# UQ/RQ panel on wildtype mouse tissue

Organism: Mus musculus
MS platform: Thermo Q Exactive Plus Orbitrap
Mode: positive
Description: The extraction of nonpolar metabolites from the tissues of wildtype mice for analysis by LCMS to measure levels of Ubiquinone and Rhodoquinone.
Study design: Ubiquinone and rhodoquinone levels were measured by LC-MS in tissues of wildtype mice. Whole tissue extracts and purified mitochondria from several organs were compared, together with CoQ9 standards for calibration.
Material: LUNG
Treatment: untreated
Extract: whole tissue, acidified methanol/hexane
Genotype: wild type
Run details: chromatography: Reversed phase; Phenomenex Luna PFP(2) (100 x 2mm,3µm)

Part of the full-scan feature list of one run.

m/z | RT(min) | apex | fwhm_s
904.583 | 9.80 | 3.5e4 | 2
801.694 | 9.80 | 2.6e4 | 14
878.515 | 9.81 | 2.6e4 | 6
866.448 | 9.81 | 3.9e4 | 10
849.464 | 9.81 | 2.5e4 | 5
855.422 | 9.81 | 2.3e4 | 1
940.475 | 9.81 | 2.3e4 | 4
826.455 | 9.81 | 6.2e4 | 9
852.464 | 9.81 | 3.5e4 | 2
889.566 | 9.82 | 2.4e4 | 3
606.553 | 9.82 | 5.2e4 | 15
842.602 | 9.82 | 3.1e4 | 9
901.515 | 9.82 | 2.8e4 | 1
630.540 | 9.82 | 3.1e4 | 12
913.441 | 9.83 | 3.6e4 | 9
772.553 | 9.83 | 4.6e4 | 3
763.597 | 9.83 | 4.3e4 | 1
822.441 | 9.83 | 2.9e4 | 7
850.469 | 9.84 | 6.4e4 | 9
890.451 | 9.84 | 5.6e4 | 9
937.458 | 9.84 | 3.2e4 | 5
905.575 | 9.84 | 2.5e4 | 5
900.504 | 9.84 | 3.8e4 | 8
600.510 | 9.85 | 4.3e4 | 15
884.550 | 9.85 | 2.8e4 | 2
854.410 | 9.85 | 4.6e4 | 8
774.538 | 9.85 | 2.3e4 | 1
889.592 | 9.86 | 2.7e4 | 10
832.604 | 9.86 | 2.5e4 | 2
825.463 | 9.86 | 6.1e4 | 9
734.673 | 9.87 | 3.3e4 | 1
861.526 | 9.88 | 2.8e4 | 3
901.529 | 9.90 | 2.3e4 | 1
891.453 | 9.90 | 2.3e4 | 4
876.534 | 9.91 | 3.4e4 | 2
798.592 | 9.91 | 2.7e4 | 1
861.536 | 9.92 | 2.5e4 | 2
772.539 | 9.93 | 3.3e4 | 2
798.601 | 9.93 | 2.7e4 | 3
742.559 | 9.93 | 2.6e4 | 3
763.617 | 9.94 | 4.4e4 | 5
900.504 | 9.94 | 2.4e4 | 2
745.582 | 9.94 | 2.3e4 | 3
876.554 | 9.94 | 3.5e4 | 7
905.614 | 9.95 | 3.1e4 | 6
745.577 | 9.95 | 2.5e4 | 10
875.494 | 9.95 | 2.9e4 | 3
861.540 | 9.96 | 2.3e4 | 1
798.584 | 9.97 | 2.6e4 | 2
772.552 | 9.97 | 3.5e4 | 2
744.592 | 10.00 | 3.2e4 | 1
789.659 | 10.00 | 3.0e4 | 3
818.606 | 10.00 | 3.6e4 | 13
892.527 | 10.01 | 4.9e4 | 4
918.548 | 10.01 | 2.4e4 | 3
769.596 | 10.01 | 3.1e4 | 1
833.588 | 10.02 | 5.2e4 | 5
861.533 | 10.02 | 3.4e4 | 7
905.525 | 10.02 | 3.1e4 | 2
908.520 | 10.02 | 2.6e4 | 5
903.482 | 10.02 | 3.6e4 | 2
880.502 | 10.02 | 4.9e4 | 3
850.556 | 10.02 | 4.3e4 | 2
862.549 | 10.02 | 3.7e4 | 7
804.575 | 10.02 | 3.5e4 | 6
857.529 | 10.02 | 2.7e4 | 1
931.527 | 10.03 | 4.3e4 | 3
769.578 | 10.03 | 2.9e4 | 1
893.530 | 10.03 | 2.5e4 | 3
744.578 | 10.03 | 2.4e4 | 2
902.489 | 10.03 | 2.3e4 | 3
907.523 | 10.03 | 3.9e4 | 5
856.578 | 10.03 | 4.5e4 | 5
808.475 | 10.03 | 3.4e4 | 3
828.562 | 10.03 | 2.6e4 | 3
825.546 | 10.03 | 4.0e4 | 3
772.533 | 10.03 | 3.8e4 | 2
818.594 | 10.04 | 2.8e4 | 1
800.541 | 10.04 | 2.4e4 | 5
884.534 | 10.04 | 2.7e4 | 5
877.566 | 10.05 | 2.6e4 | 3
905.592 | 10.05 | 3.8e4 | 2
789.651 | 10.05 | 3.5e4 | 1
818.607 | 10.05 | 3.2e4 | 15
902.575 | 10.05 | 2.3e4 | 2
876.560 | 10.06 | 5.0e4 | 23
900.576 | 10.06 | 3.0e4 | 6
816.562 | 10.06 | 3.5e4 | 2
848.560 | 10.06 | 2.8e4 | 2
763.601 | 10.06 | 3.6e4 | 4
798.540 | 10.07 | 5.4e4 | 3
882.504 | 10.07 | 2.6e4 | 1
793.588 | 10.08 | 2.8e4 | 5
769.578 | 10.09 | 3.4e4 | 2
789.655 | 10.09 | 3.7e4 | 2
798.566 | 10.09 | 2.5e4 | 2
877.560 | 10.10 | 2.3e4 | 5
861.526 | 10.11 | 2.3e4 | 4
770.568 | 10.11 | 4.5e4 | 2
770.586 | 10.11 | 4.8e4 | 4
685.393 | 10.11 | 2.5e4 | 12
799.672 | 10.12 | 3.4e4 | 3
755.574 | 10.13 | 3.1e4 | 47
772.549 | 10.13 | 3.3e4 | 5
798.583 | 10.14 | 2.6e4 | 1
789.542 | 10.15 | 3.0e4 | 12
798.575 | 10.17 | 2.4e4 | 1
769.587 | 10.18 | 3.8e4 | 7
801.691 | 10.18 | 2.9e4 | 13
770.567 | 10.20 | 4.6e4 | 8
745.582 | 10.21 | 2.4e4 | 12
793.578 | 10.21 | 3.1e4 | 12
772.578 | 10.23 | 3.5e4 | 3
842.588 | 10.23 | 2.4e4 | 3
861.527 | 10.24 | 2.3e4 | 7
816.571 | 10.24 | 4.0e4 | 30
789.543 | 10.24 | 3.0e4 | 7
692.522 | 10.25 | 2.6e4 | 14
801.687 | 10.26 | 2.7e4 | 1
804.588 | 10.26 | 2.7e4 | 20
902.591 | 10.27 | 3.4e4 | 34
793.585 | 10.28 | 2.9e4 | 2
842.594 | 10.28 | 2.3e4 | 4
818.588 | 10.31 | 2.5e4 | 3
745.576 | 10.31 | 2.3e4 | 5
716.554 | 10.33 | 3.2e4 | 18
812.685 | 10.33 | 2.3e4 | 10
769.572 | 10.35 | 3.8e4 | 1
861.529 | 10.36 | 2.3e4 | 2
801.692 | 10.36 | 2.7e4 | 12
685.393 | 10.37 | 2.3e4 | 6
889.583 | 10.37 | 2.3e4 | 21
745.590 | 10.38 | 2.4e4 | 1
789.536 | 10.39 | 2.5e4 | 3
745.580 | 10.39 | 2.4e4 | 2
769.584 | 10.40 | 3.6e4 | 4
876.562 | 10.40 | 2.9e4 | 2
861.522 | 10.41 | 2.3e4 | 1
818.587 | 10.41 | 2.9e4 | 5
793.577 | 10.43 | 2.7e4 | 1
798.596 | 10.43 | 2.4e4 | 4
691.513 | 10.50 | 4.7e4 | 37
772.580 | 10.51 | 3.0e4 | 9
745.577 | 10.53 | 2.3e4 | 3
886.546 | 10.53 | 2.4e4 | 10
793.593 | 10.55 | 2.6e4 | 2
816.575 | 10.58 | 3.5e4 | 2
798.587 | 10.59 | 2.3e4 | 2
818.588 | 10.59 | 2.8e4 | 21
816.567 | 10.59 | 3.9e4 | 2
788.531 | 10.61 | 5.3e4 | 20
669.422 | 10.62 | 4.3e4 | 1
680.484 | 10.62 | 5.1e4 | 1
708.520 | 10.62 | 4.0e4 | 1
789.651 | 10.63 | 5.4e4 | 72
708.508 | 10.63 | 4.6e4 | 3
889.586 | 10.63 | 2.5e4 | 3
607.503 | 10.63 | 4.0e4 | 32
809.600 | 10.63 | 3.7e4 | 13
772.531 | 10.63 | 3.4e4 | 19
793.583 | 10.63 | 3.3e4 | 9
804.590 | 10.63 | 3.1e4 | 31
692.517 | 10.63 | 2.5e4 | 25
842.592 | 10.63 | 2.4e4 | 14
769.574 | 10.63 | 4.2e4 | 31
816.702 | 10.63 | 3.4e4 | 35
902.592 | 10.64 | 3.1e4 | 13
862.544 | 10.64 | 2.3e4 | 7
816.578 | 10.65 | 3.8e4 | 3
809.608 | 10.70 | 3.1e4 | 1
795.622 | 10.72 | 2.7e4 | 8
602.524 | 10.72 | 2.5e4 | 32
793.584 | 10.74 | 3.2e4 | 1
708.520 | 10.74 | 2.4e4 | 5
769.579 | 10.75 | 3.4e4 | 1
842.595 | 10.75 | 2.4e4 | 2
816.578 | 10.76 | 3.5e4 | 13
910.545 | 10.76 | 2.6e4 | 17
801.691 | 10.76 | 2.8e4 | 32
772.580 | 10.77 | 2.7e4 | 2
795.620 | 10.79 | 2.5e4 | 13
680.483 | 10.79 | 6.1e4 | 1
708.509 | 10.79 | 4.8e4 | 1
816.567 | 10.81 | 3.8e4 | 1
772.580 | 10.81 | 3.1e4 | 3
738.497 | 10.81 | 2.5e4 | 7
793.577 | 10.81 | 3.8e4 | 8
889.580 | 10.81 | 2.3e4 | 9
793.583 | 10.83 | 3.4e4 | 3
680.483 | 10.89 | 2.8e4 | 3
685.390 | 10.89 | 3.3e4 | 2
832.611 | 10.91 | 3.0e4 | 2
708.512 | 10.92 | 2.8e4 | 3
861.510 | 10.92 | 2.7e4 | 6
804.439 | 10.93 | 3.8e4 | 3
769.581 | 10.93 | 2.8e4 | 5
876.562 | 10.94 | 2.5e4 | 2
804.450 | 10.95 | 5.8e4 | 5
943.489 | 10.95 | 2.8e4 | 8
892.453 | 10.95 | 2.6e4 | 6
